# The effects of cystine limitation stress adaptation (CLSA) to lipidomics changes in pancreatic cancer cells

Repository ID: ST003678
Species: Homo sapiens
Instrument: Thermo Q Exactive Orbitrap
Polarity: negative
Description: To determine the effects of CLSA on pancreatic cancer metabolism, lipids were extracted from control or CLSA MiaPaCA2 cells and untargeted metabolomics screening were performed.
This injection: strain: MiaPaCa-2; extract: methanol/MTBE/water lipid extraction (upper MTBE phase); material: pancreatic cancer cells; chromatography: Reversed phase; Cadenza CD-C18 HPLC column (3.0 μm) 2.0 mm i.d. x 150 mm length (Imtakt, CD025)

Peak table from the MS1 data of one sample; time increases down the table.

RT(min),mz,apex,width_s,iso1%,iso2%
3.04,447.150,6.2e4,16,-,-
3.04,438.162,5.8e4,20,-,-
3.04,468.173,5.8e4,31,-,-
3.04,402.007,5.5e4,44,-,-
3.04,607.298,5.2e4,38,-,-
3.04,299.259,5.2e4,26,-,-
3.07,415.318,9.6e4,10,-,-
3.07,341.005,9.5e4,29,-,-
3.07,453.199,7.6e4,24,-,-
3.07,174.086,5.5e4,26,-,-
3.12,363.239,1.5e5,14,-,-
3.12,410.238,1.1e5,15,-,-
3.12,285.244,9.7e4,21,-,-
3.12,417.286,7.7e4,21,-,-
3.12,487.021,5.8e4,31,-,-
3.12,320.099,5.7e4,35,-,-
3.12,191.947,5.5e4,16,-,-
3.12,333.018,5.3e4,41,-,-
3.18,249.150,3.2e5,19,-,-
3.18,353.201,2.2e5,16,-,-
3.18,612.334,2.0e5,21,44,-
3.18,528.273,1.4e5,21,-,-
3.18,464.178,7.9e4,54,-,-
3.18,476.877,6.6e4,75,-,-
3.18,387.027,6.4e4,65,-,-
3.18,492.209,6.3e4,20,-,-
3.18,555.267,6.1e4,21,-,-
3.18,387.129,6.0e4,36,-,-
3.18,508.204,5.8e4,35,-,-
3.18,503.250,5.5e4,25,-,-
3.18,275.150,5.3e4,32,-,-
3.18,186.086,5.2e4,25,-,-
3.23,250.145,4.5e5,16,-,-
3.23,512.300,4.2e5,16,25,-
3.23,241.181,3.1e5,15,-,-
3.23,801.989,2.9e5,18,-,-
3.23,277.145,2.3e5,14,-,-
3.23,283.228,1.4e5,15,-,-
3.23,274.101,1.1e5,16,-,-
3.23,442.318,1.1e5,12,-,-
3.23,521.225,1.0e5,12,-,-
3.23,531.245,1.0e5,12,-,-
3.23,445.172,9.3e4,27,-,-
3.23,611.295,8.8e4,18,-,-
3.23,589.251,7.2e4,31,-,-
3.23,202.081,7.1e4,17,-,-
3.23,305.176,6.9e4,10,-,-
3.23,444.973,6.9e4,63,-,-
3.23,420.151,6.7e4,23,-,-
3.23,403.124,5.8e4,56,-,-
3.23,155.109,5.6e4,30,-,-
3.27,588.332,6.0e5,20,31,-
3.27,397.227,1.2e5,14,-,-
3.27,441.253,8.6e4,13,-,-
3.27,487.181,8.1e4,21,-,-
3.27,541.266,8.0e4,13,-,-
3.27,451.267,7.4e4,19,-,-
3.27,565.252,7.4e4,31,-,-
3.27,201.150,6.1e4,18,-,-
3.32,325.185,5.2e5,29,20,-
3.32,592.267,1.7e5,18,-,-
3.32,852.988,9.2e4,10,-,-
3.32,449.167,8.9e4,27,-,-
3.32,260.122,8.4e4,31,-,-
3.32,386.237,8.2e4,13,-,-
3.35,313.145,1.5e5,12,-,-
3.35,288.182,1.3e5,14,-,-
3.35,517.229,1.1e5,12,-,-
3.35,459.224,1.1e5,21,-,-
3.35,563.273,9.1e4,13,-,-
3.35,144.068,8.2e4,53,-,-
3.35,563.236,7.3e4,74,-,-
3.35,451.219,6.7e4,30,-,-
3.35,549.218,6.4e4,33,-,-
3.39,538.315,4.2e5,26,34,-
3.39,381.313,3.1e5,14,-,-
3.39,614.349,1.7e5,24,28,-
3.39,547.239,1.3e5,56,-,-
3.39,232.091,8.4e4,22,-,-
3.39,247.119,8.4e4,26,-,-
3.39,533.223,8.1e4,42,-,-
3.39,163.041,7.4e4,66,-,-
3.39,561.257,7.3e4,92,-,-
3.43,233.103,1.2e5,44,-,-
3.43,496.305,1.2e5,20,-,-
3.43,489.234,9.8e4,28,-,-
3.43,535.239,8.9e4,52,-,-
3.43,188.102,8.8e4,31,-,-
3.43,545.223,8.3e4,25,-,-
3.43,531.207,7.8e4,38,-,-
3.47,450.263,3.5e5,24,-,-
3.47,189.041,1.1e5,40,-,-
3.47,636.256,1.0e5,19,-,-
3.47,445.133,7.5e4,49,-,-
3.51,568.267,3.3e5,24,30,-
3.51,431.328,2.8e5,13,34,-
3.51,409.237,1.7e5,15,-,-
3.51,206.973,1.5e5,101,-,-
3.51,335.190,1.3e5,15,-,-
3.51,385.112,9.2e4,42,-,-
3.51,391.001,8.0e4,15,-,-
3.51,322.115,7.6e4,25,-,-
3.51,585.257,7.0e4,12,-,-
3.51,471.187,6.5e4,33,-,-
3.55,295.228,2.0e5,20,-,-
3.55,150.003,1.2e5,27,-,-
3.55,402.007,9.9e4,10,-,-
3.55,653.304,8.7e4,15,-,-
3.55,401.107,8.7e4,43,-,-
3.55,459.149,7.9e4,75,-,-
3.55,461.166,6.9e4,27,-,-
3.60,476.279,3.7e5,22,25,-
3.60,403.250,1.3e5,16,-,-
3.60,163.052,1.3e5,27,-,-
3.60,594.282,1.2e5,25,-,-
3.60,503.176,7.5e4,56,-,-
3.60,577.288,7.2e4,36,-,-
3.60,153.057,6.3e4,25,-,-
3.60,401.145,6.2e4,32,-,-
3.60,535.276,5.8e4,26,-,-
3.64,407.328,4.5e5,16,29,-
3.64,316.948,2.7e5,76,-,-
3.64,564.332,2.7e5,29,36,-
3.64,197.964,6.6e4,109,-,-
3.64,264.934,6.1e4,62,-,-
3.64,450.198,5.6e4,31,-,-
3.67,257.213,1.1e5,18,-,-
3.67,431.156,9.0e4,22,-,-
3.67,589.288,5.5e4,34,-,-
3.72,510.220,8.8e4,10,-,-
3.72,186.086,6.8e4,35,-,-
3.72,522.220,6.2e4,18,-,-
3.77,297.244,4.1e5,63,18,-
3.77,406.136,5.4e4,27,-,-
3.77,367.216,5.3e4,10,-,-
3.80,299.259,5.9e5,22,22,-
3.80,408.253,1.2e5,19,-,-
3.84,526.315,1.2e5,14,-,-
3.84,189.922,1.2e5,40,-,-
3.84,549.165,6.0e4,12,-,-
3.88,145.925,1.8e5,15,-,-
3.88,142.930,7.6e4,12,-,-
3.88,590.347,6.8e4,23,-,-
3.92,159.976,2.8e5,17,-,-
3.92,421.260,8.4e4,17,-,-
3.92,216.014,5.9e4,41,-,-
3.96,510.321,4.5e5,14,-,-
3.96,339.200,2.8e5,32,-,-
3.96,156.982,1.3e5,18,-,-
3.96,160.936,9.9e4,12,-,-
3.96,552.331,9.4e4,13,-,-
3.96,505.138,8.7e4,12,-,-
3.96,579.303,6.8e4,31,-,-
3.96,271.155,6.5e4,85,-,-
3.96,567.267,6.3e4,60,-,-
3.96,464.279,5.9e4,11,-,-
3.96,339.009,5.5e4,25,-,-
4.01,190.015,8.1e4,36,-,-
4.01,555.267,6.9e4,85,-,-
4.01,424.146,6.5e4,55,-,-
4.01,472.882,6.0e4,15,-,-
4.01,191.014,5.3e4,17,-,-
4.06,502.294,2.4e5,33,26,-
4.06,431.193,2.1e5,20,-,-
4.06,203.057,2.1e5,33,-,-
4.06,271.191,1.8e5,17,-,-
4.06,378.141,1.8e5,23,-,-
4.06,305.161,1.5e5,20,-,-
4.06,357.156,1.4e5,45,-,-
4.06,253.108,1.3e5,23,-,-
4.06,533.224,1.2e5,31,-,-
4.06,505.265,1.2e5,44,-,-
4.06,231.124,1.1e5,35,-,-
4.06,435.224,1.1e5,36,-,-
4.06,431.156,1.0e5,26,-,-
4.06,429.177,1.0e5,35,-,-
4.06,459.187,1.0e5,23,-,-
4.06,332.143,8.9e4,15,-,-
4.06,507.208,8.8e4,23,-,-
4.06,470.188,8.4e4,25,-,-
4.06,328.904,8.4e4,20,-,-
4.06,343.249,8.2e4,50,-,-
4.06,299.187,7.8e4,45,-,-
4.06,346.159,7.7e4,28,-,-
4.06,174.086,7.7e4,35,-,-
4.06,487.021,7.6e4,28,-,-
4.06,609.279,7.3e4,23,-,-
4.06,451.219,5.8e4,35,-,-
4.11,344.094,4.4e5,17,22,-
4.11,299.096,4.1e5,20,-,-
4.11,407.193,3.6e5,20,-,-
4.11,389.182,3.1e5,23,-,-
4.11,178.958,3.0e5,128,-,-
4.11,403.162,2.6e5,23,-,-
4.11,307.195,2.2e5,26,-,-
4.11,289.093,2.2e5,33,-,-
4.11,349.151,2.2e5,26,-,-
4.11,321.120,2.1e5,23,-,-
4.11,491.214,2.0e5,31,-,-
4.11,329.125,1.9e5,23,-,-
